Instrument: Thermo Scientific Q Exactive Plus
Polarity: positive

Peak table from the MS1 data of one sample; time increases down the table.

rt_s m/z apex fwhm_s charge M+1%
880 510.4357 1.5e6 4 1 28
880 586.4335 1.2e6 9 2 70
881 496.3835 2.0e6 4 1 27
881 421.3519 2.3e6 4 1 24
881 934.6657 1.2e6 9 1 51
881 564.4205 1.1e6 10 2 63
881 478.8277 8.6e5 7 2 56
881 529.3707 8.1e5 3 - -
881 467.8368 7.2e5 8 2 55
881 619.4383 6.1e5 4 - -
882 476.3501 3.0e6 6 2 50
882 466.4096 1.0e6 4 1 29
883 499.3708 9.9e5 4 2 50
884 485.3441 1.4e6 3 1 28
884 452.3576 1.1e6 3 1 27
884 475.3422 8.3e5 6 2 59
885 399.3078 2.4e6 4 1 21
885 377.3259 1.9e6 5 1 23
885 477.3570 1.6e6 4 2 44
885 540.4097 1.1e6 3 1 28
885 455.3449 9.5e5 3 2 47
886 441.3183 1.2e6 4 1 26
887 496.3840 1.2e6 4 1 31
887 338.2690 7.4e5 3 1 20
889 392.3371 1.1e6 3 1 22
889 452.3582 1.0e6 4 1 26
889 282.2793 9.0e5 3 - -
889 323.2583 1.2e6 3 1 20
889 542.4073 8.4e5 12 2 55
889 339.2532 7.3e5 3 1 23
890 804.6038 9.3e5 4 1 42
892 760.5774 2.0e6 3 1 44
892 333.2999 1.8e6 4 1 22
892 350.3265 1.3e6 4 1 21
892 355.2818 6.9e5 4 1 19
893 316.2846 2.4e6 3 1 20
894 716.5511 2.6e6 4 1 42
896 522.8720 1.4e6 9 2 54
896 511.8812 9.9e5 12 2 57
896 519.3867 2.5e6 8 2 57
